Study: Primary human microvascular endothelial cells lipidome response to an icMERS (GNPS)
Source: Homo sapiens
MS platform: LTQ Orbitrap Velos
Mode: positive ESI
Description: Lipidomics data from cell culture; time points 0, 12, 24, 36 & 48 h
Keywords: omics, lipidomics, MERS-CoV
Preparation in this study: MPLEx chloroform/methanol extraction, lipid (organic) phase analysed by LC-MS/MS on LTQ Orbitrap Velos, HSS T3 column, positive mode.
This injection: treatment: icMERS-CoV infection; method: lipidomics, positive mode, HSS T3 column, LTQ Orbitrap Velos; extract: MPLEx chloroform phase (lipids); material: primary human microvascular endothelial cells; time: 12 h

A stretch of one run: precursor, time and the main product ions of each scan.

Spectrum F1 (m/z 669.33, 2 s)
#Ion m/z;RA
124.982;4.1
150.860;2.5
191.048;2.5
264.163;3.1
265.112;2.5
277.333;17.3
293.974;3.8
295.320;95.8
311.345;2.5
312.321;4.6
322.044;2.4
340.060;23.5
370.270;3.5
439.203;3.5
449.319;2.5
457.038;2.5
465.294;3.1
479.365;2.6
483.292;2.7
484.436;6.5
539.471;4.4
556.953;3.6
588.582;2.6
607.329;2.8
613.534;3.0
618.426;4.0
625.207;4.2
631.162;2.9
633.878;3.0
640.216;3.4
642.188;2.4
649.199;2.7
650.220;7.3
651.320;21.9
652.313;100.0
660.141;3.9

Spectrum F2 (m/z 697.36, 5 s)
#Ion m/z;RA
148.187;6.1
165.015;7.3
231.221;7.7
305.289;10.9
307.078;7.6
323.256;100.0
323.969;14.7
339.850;20.2
362.991;6.3
406.925;7.5
413.769;6.3
466.855;7.2
512.400;10.5
527.427;6.6
528.744;7.4
553.341;6.9
586.865;9.9
600.083;6.1
616.771;7.1
621.814;8.0
623.017;6.7
632.257;6.2
637.819;7.5
668.606;6.7
677.795;6.7
678.688;14.8
679.663;15.7
680.477;85.6

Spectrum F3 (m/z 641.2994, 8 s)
#Ion m/z;RA
136.871;7.1
163.049;4.2
177.027;4.6
179.131;5.1
192.904;5.5
219.920;4.0
239.124;5.1
265.253;4.2
267.308;68.1
271.256;5.2
279.280;5.0
297.119;5.1
299.906;4.3
306.985;5.2
339.966;31.9
342.683;6.4
350.014;4.5
353.021;7.1
355.355;4.0
365.814;5.6
379.141;5.2
396.364;8.2
397.378;5.1
443.908;4.3
473.451;4.7
525.485;5.4
536.207;4.8
562.735;4.2
567.531;8.2
568.818;6.1
583.400;5.9
595.536;6.3
606.637;8.2
616.150;5.7
623.789;56.6
624.401;100.0

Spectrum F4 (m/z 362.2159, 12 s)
#Ion m/z;RA
79.044;8.6
92.974;10.4
97.056;13.2
99.009;23.4
108.966;8.4
111.095;23.1
113.041;23.9
115.089;11.7
133.177;8.8
147.126;10.4
156.998;17.3
171.135;20.3
184.866;12.8
199.111;10.8
201.093;14.7
210.934;8.4
213.251;8.5
215.259;10.4
224.079;8.6
232.268;23.9
239.302;16.7
258.088;8.7
264.177;8.6
266.303;10.7
278.140;9.3
281.200;14.7
283.254;12.4
299.071;36.7
302.329;16.8
317.157;56.0
318.128;9.0
327.170;23.3
333.130;8.2
344.381;47.9
345.199;100.0
354.292;12.3

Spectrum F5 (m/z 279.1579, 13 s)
#Ion m/z;RA
109.071;2.8
123.105;3.6
149.016;27.0
151.031;2.1
177.165;2.0
180.873;3.3
203.211;5.3
205.034;100.0
219.223;3.6
233.040;2.3
235.073;2.5
237.902;3.6
243.113;7.1
261.087;18.4
262.283;3.1

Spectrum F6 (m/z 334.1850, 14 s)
#Ion m/z;RA
94.931;18.3
101.110;28.9
109.059;18.4
113.140;39.3
115.080;29.3
123.081;13.8
131.007;23.7
149.196;14.1
153.068;17.1
159.961;15.1
161.910;9.5
166.214;20.7
169.168;24.5
170.995;19.3
187.178;9.0
189.200;11.9
212.038;9.1
235.863;11.7
243.078;13.4
249.773;17.7
258.970;14.3
261.187;9.4
271.144;36.5
274.027;18.6
280.220;9.5
281.055;10.8
282.937;11.9
288.263;17.8
289.177;40.9
290.332;21.9
292.232;22.7
293.717;19.8
299.204;15.0
316.306;100.0
317.313;91.4
324.963;10.0

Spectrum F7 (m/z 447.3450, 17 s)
#Ion m/z;RA
85.068;34.9
139.960;2.7
141.106;99.4
149.047;8.5
167.116;3.8
181.083;3.3
211.167;2.6
215.072;2.7
261.198;5.4
267.266;3.1
275.140;4.3
287.173;2.6
289.190;100.0
307.167;42.0
322.259;3.1
328.981;3.5
340.145;4.4
349.035;3.2
360.327;2.2
366.235;5.6
383.452;2.4
385.989;2.5
387.049;5.6
388.006;4.8
389.178;7.0
401.214;5.0
402.310;6.3
403.247;4.6
404.464;6.6
408.728;2.3
411.087;3.7
412.186;3.2
425.711;2.5
429.170;3.7
430.269;11.5
431.175;15.1

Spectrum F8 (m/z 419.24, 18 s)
#Ion m/z;RA
111.022;17.2
123.017;14.7
126.975;34.6
141.047;14.4
149.197;15.7
157.083;10.9
183.223;10.5
190.913;22.9
195.249;11.8
207.072;16.9
215.182;16.7
229.058;11.0
252.987;13.0
254.296;10.9
275.239;43.6
295.147;10.8
318.344;14.1
320.972;15.5
329.343;15.1
338.212;16.0
341.338;11.1
356.145;23.9
356.883;14.6
359.154;14.2
360.819;14.4
368.367;15.2
373.302;28.2
374.456;35.4
376.833;14.1
378.062;10.9
378.802;15.6
384.379;15.4
396.758;14.8
401.265;100.0
402.200;51.5
419.246;15.6

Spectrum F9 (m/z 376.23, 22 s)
#Ion m/z;RA
97.050;7.7
99.031;7.4
101.072;5.0
109.093;3.6
111.020;3.6
113.127;4.7
124.950;5.9
127.056;6.2
157.036;4.5
169.112;10.4
183.073;5.7
187.040;4.4
189.150;3.4
213.172;4.1
244.206;4.0
246.194;19.7
255.107;4.5
267.144;3.6
271.283;4.4
273.103;7.6
285.222;4.1
293.222;4.3
294.264;4.0
295.192;9.9
299.171;3.5
301.098;5.8
302.184;7.9
313.087;33.6
330.259;4.1
331.188;58.2
332.194;3.5
333.414;4.0
341.174;11.1
358.313;11.0
359.165;31.5
376.230;100.0

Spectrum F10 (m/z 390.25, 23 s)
#Ion m/z;RA
97.001;7.6
109.078;9.7
113.028;6.9
123.128;10.9
141.041;13.6
150.994;8.7
157.079;6.8
161.174;6.7
167.175;17.5
169.104;14.1
187.039;9.7
206.875;7.8
209.137;8.2
223.247;6.5
225.142;10.9
235.232;8.8
237.103;7.3
260.128;28.4
269.101;9.2
283.088;8.0
285.183;8.1
295.137;10.3
302.270;7.4
306.081;12.0
307.366;6.8
309.098;18.4
319.230;7.3
327.130;73.1
330.270;17.8
345.185;100.0
355.100;24.3
361.889;7.0
371.214;8.1
372.313;46.1
373.172;54.9
375.241;6.6

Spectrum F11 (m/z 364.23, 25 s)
#Ion m/z;RA
83.062;21.4
98.976;18.6
113.120;14.3
123.104;24.0
152.179;11.0
157.180;14.7
161.149;10.3
167.133;11.1
169.074;41.5
201.094;27.2
203.111;9.6
215.028;16.0
217.142;14.4
219.139;11.6
223.145;10.2
229.103;11.2
233.282;15.9
234.264;22.4
251.173;66.8
259.143;9.9
260.129;12.5
261.221;22.1
263.138;17.4
265.232;12.0
267.270;11.4
275.126;13.5
287.114;12.1
301.200;29.8
303.872;19.9
305.376;14.0
315.790;11.8
319.193;22.5
321.199;15.7
329.249;24.9
346.271;100.0
347.225;37.4

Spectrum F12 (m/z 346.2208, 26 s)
#Ion m/z;RA
99.050;7.5
112.932;13.2
115.036;5.2
123.098;7.3
126.991;4.3
150.919;15.5
165.077;9.3
171.016;2.6
173.209;5.3
183.108;3.6
184.934;2.9
187.178;6.2
202.249;5.4
203.031;3.1
208.793;6.6
211.193;5.2
216.164;7.7
248.176;4.9
251.124;3.3
255.181;3.4
259.073;2.3
265.083;4.8
269.132;4.1
271.210;4.5
272.208;4.2
274.239;4.2
283.131;8.0
287.089;6.7
292.932;5.5
295.096;8.2
301.101;23.2
304.748;4.7
311.115;7.1
328.329;16.0
329.219;100.0

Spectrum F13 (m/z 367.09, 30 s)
#Ion m/z;RA
179.193;2.4
209.176;2.1
237.134;2.0
247.042;2.1
251.067;2.7
279.245;3.3
293.204;3.5
307.169;4.3
308.953;100.0
321.231;2.2
323.286;2.2
331.305;3.8
340.101;38.7
349.210;16.8
350.363;2.1

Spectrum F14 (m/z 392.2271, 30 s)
#Ion m/z;RA
99.044;8.4
127.090;5.1
149.023;29.9
150.026;10.1
175.209;5.7
207.109;4.5
255.854;6.5
270.283;5.1
293.984;5.8
308.196;100.0
374.243;40.3

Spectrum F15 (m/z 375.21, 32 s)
#Ion m/z;RA
109.046;4.7
123.025;4.7
135.160;7.5
166.939;4.8
168.971;6.0
170.065;6.2
196.141;4.4
204.137;5.3
215.131;5.4
226.994;9.4
230.279;4.7
237.156;6.0
243.243;6.2
245.121;4.4
256.963;6.5
277.106;11.6
285.131;6.0
287.177;12.6
293.056;100.0
293.723;7.1
298.256;6.5
302.184;33.1
312.315;5.6
313.034;7.5
314.962;18.2
316.150;8.2
322.259;5.8
329.923;19.6
330.962;17.0
338.847;5.4
339.678;9.7
340.331;5.4
347.388;10.6
357.066;61.4
358.271;95.7
359.279;5.9

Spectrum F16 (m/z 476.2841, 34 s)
#Ion m/z;RA
123.096;16.7
137.027;7.3
139.166;10.1
167.078;14.0
213.068;13.9
230.247;8.3
237.129;7.8
289.118;11.4
291.094;7.7
321.211;10.5
336.153;12.8
341.249;7.5
347.302;23.4
363.242;13.2
367.332;11.9
373.158;8.9
374.301;10.1
389.680;13.8
393.420;10.8
395.984;10.9
400.400;12.6
410.705;12.5
414.371;21.7
417.306;8.9
419.457;29.6
420.165;7.6
429.314;9.3
432.277;12.3
433.227;10.9
434.085;7.8
435.423;7.9
441.262;15.6
442.341;13.5
454.860;7.9
459.172;100.0
460.294;78.2

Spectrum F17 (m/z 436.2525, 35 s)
#Ion m/z;RA
99.001;17.2
101.104;11.3
113.091;16.2
121.153;10.1
123.020;17.1
125.150;11.1
141.059;16.8
153.036;8.4
157.095;11.3
181.097;7.8
194.160;9.6
197.132;12.8
234.136;8.4
272.145;8.9
273.302;10.6
285.307;8.7
289.275;20.0
297.326;9.2
306.227;25.0
314.174;9.1
325.003;9.9
339.101;13.8
354.965;12.9
362.259;8.0
373.349;24.9
376.366;10.5
385.206;9.1
391.376;100.0
392.994;12.1
400.342;14.1
401.141;23.9
417.012;8.6
418.269;56.0
419.302;62.7
431.420;7.7
436.259;17.2

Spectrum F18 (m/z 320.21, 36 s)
#Ion m/z;RA
99.134;14.3
101.137;9.1
111.090;7.6
115.066;12.3
125.149;11.9
139.125;10.6
141.129;7.8
151.112;5.8
157.133;17.3
159.073;8.3
169.073;7.3
173.143;12.0
179.129;5.4
183.121;7.1
198.961;5.8
202.882;6.1
215.212;6.7
219.211;5.4
229.265;8.1
234.984;5.4
240.960;7.5
245.149;6.1
253.269;15.3
257.124;11.2
261.095;6.0
264.242;8.0
267.201;8.9
274.236;6.5
275.124;25.1
276.036;8.6
277.045;13.4
279.128;9.2
285.069;25.8
296.836;5.5
302.367;61.9
303.119;100.0

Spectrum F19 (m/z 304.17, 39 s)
#Ion m/z;RA
93.029;4.4
98.136;2.9
99.138;6.6
100.921;6.1
113.105;15.5
123.141;12.7
129.032;3.3
139.064;3.1
151.165;4.9
160.093;4.5
163.057;4.4
169.041;10.2
170.876;4.7
183.164;5.3
186.853;7.0
197.052;5.1
207.149;3.2
215.099;6.6
223.766;3.3
226.183;4.3
227.060;7.6
229.205;3.3
232.861;2.8
237.003;3.4
238.285;3.9
241.137;33.4
246.880;3.0
249.129;3.4
251.049;6.2
259.176;11.0
260.109;7.4
262.076;5.0
263.052;5.4
269.274;19.9
287.117;100.0
287.923;3.9

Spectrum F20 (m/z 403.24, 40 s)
#Ion m/z;RA
93.115;11.2
128.008;11.8
167.218;30.7
197.184;11.2
217.143;13.5
218.259;9.8
225.078;12.3
228.120;16.6
255.066;23.7
271.160;29.2
272.153;15.5
273.019;11.4
281.172;18.2
283.164;22.7
287.081;13.0
293.302;10.5
303.226;20.7
305.067;12.5
315.149;9.7
325.148;13.7
326.249;10.0
329.160;15.1
332.013;11.8
339.015;21.6
343.079;13.8
343.839;13.9
345.717;27.7
347.339;19.3
358.214;53.8
359.269;24.0
366.273;30.1
367.302;11.4
368.232;28.0
385.189;100.0
386.201;77.3
387.052;12.4

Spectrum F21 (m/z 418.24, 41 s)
#Ion m/z;RA
97.125;7.1
99.118;10.4
111.129;12.7
115.005;7.4
123.069;20.5
124.140;8.6
135.151;5.4
139.054;5.9
149.151;5.6
151.004;6.6
153.188;5.2
157.148;11.7
177.176;8.2
227.138;14.9
245.193;7.5
271.171;6.1
279.162;5.6
288.283;16.7
297.095;6.1
300.912;6.2
311.272;7.2
313.291;18.2
320.137;5.6
330.333;7.1
337.299;7.4
341.247;10.8
344.316;5.6
353.967;5.3
355.286;39.8
365.141;6.9
373.275;24.5
374.970;9.6
383.298;24.6
390.666;6.2
400.352;32.8
401.219;100.0

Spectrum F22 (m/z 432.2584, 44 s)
#Ion m/z;RA
99.002;28.1
111.115;10.5
123.077;14.7
127.169;16.2
141.149;34.1
167.178;16.2
171.129;13.0
211.085;11.3
261.115;17.0
275.119;37.9
287.179;20.3
289.312;46.1
293.085;15.2
308.864;11.1
310.263;22.8
319.255;24.5
320.917;41.7
322.322;16.7
323.058;36.2
329.109;18.6
341.236;21.2
348.973;12.4
352.207;10.9
356.137;17.5
369.189;13.7
370.145;32.0
371.223;13.9
373.189;30.6
374.127;30.6
387.346;45.4
388.197;41.6
397.248;22.8
398.427;18.9
406.873;13.8
415.256;78.9
416.221;100.0

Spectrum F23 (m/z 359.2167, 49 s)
#Ion m/z;RA
96.985;8.4
137.106;15.1
138.101;6.9
140.949;8.7
142.960;10.8
150.194;8.8
189.206;10.2
193.248;3.9
198.226;14.0
217.132;7.3
224.968;17.7
227.047;13.7
231.018;8.0
240.262;11.8
241.185;7.8
251.229;27.5
255.038;27.4
258.256;5.8
269.961;8.7
271.300;35.4
274.991;32.4
285.287;34.8
289.280;20.7
296.253;28.8
301.048;27.0
308.342;25.4
311.215;8.5
313.175;10.4
314.242;36.9
314.920;15.6
316.200;20.8
317.027;6.3
324.194;4.9
341.293;100.0
342.263;28.9
342.956;4.1

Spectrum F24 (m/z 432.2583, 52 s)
#Ion m/z;RA
99.035;6.3
109.114;4.1
113.020;7.3
123.026;9.1
137.066;4.3
151.095;3.8
153.151;6.2
155.092;3.9
157.157;7.0
163.112;3.8
167.068;3.8
169.053;5.9
171.157;6.0
179.048;5.1
180.966;3.4
188.210;3.9
211.126;6.0
213.123;7.5
227.135;6.4
249.064;4.0
321.122;6.4
323.300;3.8
337.417;4.3
345.177;10.5
349.877;3.4
354.288;5.1
355.128;3.4
365.294;4.4
369.225;17.0
372.806;6.4
381.316;7.2
387.296;49.5
389.054;8.5
397.256;15.9
414.230;15.6
415.246;100.0

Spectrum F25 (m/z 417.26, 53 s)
#Ion m/z;RA
110.969;8.2
139.012;15.7
163.975;8.9
165.198;8.2
175.117;9.1
209.187;10.4
215.183;14.6
225.144;11.6
242.942;18.0
257.064;15.8
269.006;11.7
271.163;20.4
287.116;15.9
291.181;11.1
297.112;11.0
299.039;8.3
312.999;31.9
319.136;23.1
328.913;23.7
343.097;17.0
347.027;9.6
353.692;30.7
355.298;26.2
357.073;30.6
361.277;49.6
366.310;9.8
371.363;10.0
372.226;42.8
373.114;14.7
375.190;8.7
382.236;8.5
387.209;9.0
389.132;16.9
399.118;100.0
400.175;81.6
401.000;9.3

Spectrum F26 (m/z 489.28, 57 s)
#Ion m/z;RA
137.117;9.3
151.109;11.2
153.177;10.3
156.035;18.7
209.106;15.4
219.157;15.9
225.074;25.0
246.289;9.7
250.261;11.0
272.895;10.8
289.355;10.5
297.141;17.3
307.273;10.9
311.134;11.1
357.184;9.7
358.838;19.4
370.870;13.9
391.120;21.2
396.344;10.8
401.187;50.5
408.378;9.3
409.466;10.3
412.264;19.5
426.300;53.1
429.104;49.1
431.520;29.6
433.269;16.3
437.449;17.8
443.288;35.2
444.240;22.8
445.038;46.7
447.122;9.8
454.298;17.9
471.188;96.1
472.149;95.7
480.873;100.0

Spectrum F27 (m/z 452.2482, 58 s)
#Ion m/z;RA
109.126;15.3
111.153;36.3
114.931;16.5
123.102;29.2
141.021;19.7
175.176;11.9
176.207;24.4
199.228;11.8
209.239;12.8
229.167;14.6
230.983;12.6
235.120;16.7
236.197;13.3
245.037;17.2
265.186;16.2
269.073;17.4
296.063;15.8
319.933;18.2
322.928;33.7
341.277;12.3
351.121;17.3
354.203;13.1
361.976;12.1
368.128;12.8
370.925;25.7
378.307;26.5
381.706;27.2
392.848;18.5
393.828;19.1
394.651;41.1
407.306;21.7
411.797;18.9
416.251;23.9
434.260;71.7
435.166;100.0
444.441;15.4

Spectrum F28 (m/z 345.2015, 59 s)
#Ion m/z;RA
125.039;7.2
137.074;5.5
165.145;13.3
170.168;14.1
187.077;10.3
201.100;4.8
205.198;12.2
213.004;6.1
229.121;12.3
233.091;8.0
237.186;8.9
242.171;10.6
247.232;16.1
255.245;9.9
267.057;13.3
271.309;7.6
281.308;8.9
282.193;7.2
287.056;7.3
289.162;10.1
299.204;22.2
300.376;8.4
302.035;19.2
303.179;5.6
305.083;6.0
309.310;13.4
313.282;8.0
327.251;87.4
328.014;100.0

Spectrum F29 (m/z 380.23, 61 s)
#Ion m/z;RA
97.106;11.0
101.049;9.8
111.056;5.6
113.101;10.9
123.117;23.2
134.984;5.4
139.112;15.2
141.038;6.2
167.125;10.9
171.154;11.7
173.147;6.2
192.083;5.5
194.137;9.6
206.203;13.3
209.067;5.7
223.048;5.6
251.156;14.1
261.167;17.1
267.205;9.7
276.199;7.1
288.294;21.9
296.220;6.4
306.358;13.5
308.852;8.9
316.053;5.9
317.227;21.8
320.877;37.1
329.286;9.3
332.230;11.2
334.856;7.3
336.882;22.0
338.786;12.0
344.925;20.7
362.289;100.0
363.300;60.5
365.133;13.1

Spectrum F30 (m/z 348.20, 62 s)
#Ion m/z;RA
97.124;11.0
99.134;19.4
109.105;9.2
113.092;13.1
119.053;5.5
123.167;10.5
127.161;16.2
137.100;5.7
139.167;5.0
155.199;6.1
164.211;6.9
184.155;5.3
211.121;7.5
216.197;12.3
227.128;5.6
245.308;4.8
259.078;6.7
260.966;6.4
262.800;7.8
266.158;6.8
267.060;8.5
272.238;10.7
273.178;3.8
274.175;8.5
288.343;9.2
288.952;13.2
290.285;7.6
291.086;15.1
297.279;8.3
303.268;8.7
303.971;6.8
311.182;8.3
312.094;11.5
313.255;25.0
330.170;35.2
331.227;100.0

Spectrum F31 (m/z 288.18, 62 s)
#Ion m/z;RA
95.975;4.3
106.086;100.0
179.027;3.6
187.079;4.3
227.200;31.3
270.244;5.8

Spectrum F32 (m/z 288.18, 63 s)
#Ion m/z;RA
99.107;3.8
106.063;100.0
107.147;6.1
108.857;2.2
115.149;3.8
121.130;7.6
123.053;30.7
133.122;3.0
147.126;2.7
151.173;2.8
153.167;3.9
157.122;6.1
161.111;3.6
165.136;3.7
173.155;4.4
176.893;8.4
181.168;4.8
185.108;2.4
207.266;4.1
211.108;11.2
215.237;2.7
225.135;2.5
227.266;22.4
229.964;3.8
243.163;2.5
244.038;4.6
245.299;2.1
253.258;8.6
254.232;3.4
269.021;2.9
270.279;25.0
271.174;60.0

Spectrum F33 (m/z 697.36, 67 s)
#Ion m/z;RA
139.089;5.4
211.243;13.3
221.234;5.6
227.285;9.7
252.982;7.3
305.243;27.2
323.355;100.0
337.146;6.2
340.066;17.9
377.350;7.6
407.212;7.2
409.720;10.4
435.208;7.7
450.378;5.2
455.338;8.9
461.332;7.4
465.297;12.5
475.744;6.6
509.298;9.9
511.468;12.1
512.569;14.6
567.392;7.2
583.374;7.1
597.335;5.1
599.603;5.9
608.963;7.2
616.934;7.2
637.629;13.9
639.167;12.0
655.916;5.2
659.714;5.1
661.222;14.4
667.018;7.4
678.833;24.1
679.696;20.8
680.445;72.5

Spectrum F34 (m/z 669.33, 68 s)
#Ion m/z;RA
125.109;6.2
195.196;4.0
269.096;3.9
277.287;6.9
295.303;48.6
311.304;5.0
337.085;7.0
340.096;30.0
366.878;13.3
368.288;4.1
393.256;5.8
423.016;10.0
455.010;7.1
477.440;3.7
478.340;10.9
479.453;7.4
484.374;3.6
491.074;7.8
504.389;5.3
525.442;6.0
529.380;11.7
537.471;9.5
563.540;3.9
567.032;4.7
571.146;21.6
581.121;7.3
583.999;4.2
585.144;5.1
606.845;15.0
609.453;7.4
627.438;8.2
637.591;6.9
650.852;17.3
651.671;27.5
652.331;100.0
660.980;5.0

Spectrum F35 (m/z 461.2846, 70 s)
#Ion m/z;RA
112.081;10.4
137.082;10.0
141.039;34.2
148.974;10.3
155.117;34.4
166.109;9.9
171.128;16.0
181.233;10.2
203.025;10.4
229.101;10.8
233.119;14.4
256.806;10.8
289.064;65.5
303.362;21.0
307.257;34.6
312.344;13.2
329.181;13.2
331.164;14.0
332.101;11.9
341.235;16.1
343.330;15.1
348.365;15.8
361.095;10.7
384.291;15.0
398.666;12.2
401.037;37.9
403.114;21.6
415.100;27.5
416.477;27.0
417.096;11.1
417.788;17.2
423.241;12.3
425.126;19.4
426.306;40.5
443.183;84.3
444.201;100.0

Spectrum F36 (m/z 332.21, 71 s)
#Ion m/z;RA
85.096;2.5
109.057;2.4
113.088;3.9
127.122;5.6
145.018;2.1
157.006;3.4
169.101;2.5
182.933;2.3
185.071;7.1
187.223;3.0
195.013;3.9
210.036;2.3
213.053;10.5
227.244;4.3
232.182;3.7
233.129;3.2
241.229;2.4
251.220;4.6
255.123;7.4
260.145;3.5
269.194;11.4
272.065;4.6
273.277;3.5
287.086;36.3
287.972;3.6
288.983;2.8
289.996;4.6
297.178;12.9
301.197;3.4
314.331;12.8
315.202;100.0
316.180;3.2

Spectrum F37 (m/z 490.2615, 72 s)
#Ion m/z;RA
99.106;24.6
226.178;14.7
233.219;10.7
252.101;10.5
261.208;28.4
271.332;20.2
283.048;11.2
307.155;26.0
315.104;27.5
315.925;11.3
319.133;19.9
323.152;11.8
329.212;11.8
339.335;12.0
347.245;11.9
361.374;18.4
365.443;21.8
387.303;12.5
388.965;20.9
403.314;32.8
404.192;17.0
405.169;11.2
410.456;17.6
411.123;11.8
417.278;10.6
428.396;33.8
431.135;12.8
433.337;31.9
445.913;31.2
446.951;49.5
455.322;23.3
456.373;22.2
464.819;15.2
473.298;100.0
474.412;42.8
478.999;12.0

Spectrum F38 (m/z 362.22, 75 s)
#Ion m/z;RA
99.095;14.6
111.106;7.0
113.077;26.4
115.076;11.0
121.049;8.8
123.077;6.8
141.107;12.9
157.085;13.0
161.162;8.5
171.222;4.4
173.117;3.9
179.101;6.7
181.168;14.4
191.002;4.6
215.041;7.2
232.150;13.0
249.088;3.8
258.170;4.5
264.089;4.6
267.119;6.6
271.074;6.0
274.289;8.0
284.341;3.9
287.272;7.1
288.168;4.0
299.223;11.9
302.835;5.9
311.292;4.7
317.327;9.3
320.730;14.2
327.340;5.4
329.300;5.1
334.863;6.7
335.994;4.1
345.238;100.0
347.301;4.1

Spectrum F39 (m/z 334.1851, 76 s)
#Ion m/z;RA
95.120;7.3
97.073;11.3
99.042;9.2
109.027;5.7
113.009;39.2
115.023;59.0
116.947;13.8
123.143;22.9
127.106;8.2
149.086;6.2
157.165;11.8
161.089;8.3
165.025;13.0
167.128;20.9
171.150;48.4
173.120;8.0
181.035;17.6
183.121;12.1
188.149;6.7
204.261;6.3
213.069;13.4
250.232;5.5
256.241;7.3
257.249;10.5
260.302;13.1
262.203;10.1
267.296;8.2
271.338;26.5
274.856;20.7
276.272;14.4
283.212;6.2
289.090;36.2
292.231;7.4
299.253;8.7
316.303;71.7
317.103;100.0

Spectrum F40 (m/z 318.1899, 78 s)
#Ion m/z;RA
69.095;3.8
95.045;4.3
97.099;9.0
109.115;3.2
111.053;2.9
113.145;17.5
115.114;6.3
127.127;4.3
135.062;2.0
137.141;4.2
143.103;3.0
151.145;4.6
153.184;5.7
155.101;3.2
156.974;25.4
159.143;2.2
169.104;9.6
171.176;5.3
183.199;3.1
185.086;3.1
187.180;4.2
190.982;5.8
207.190;2.3
215.184;3.8
227.038;6.1
230.262;2.7
242.995;3.3
246.124;2.1
255.125;15.5
261.103;2.1
263.233;3.5
267.171;2.1
273.033;12.5
283.288;12.0
300.181;11.6
301.142;100.0
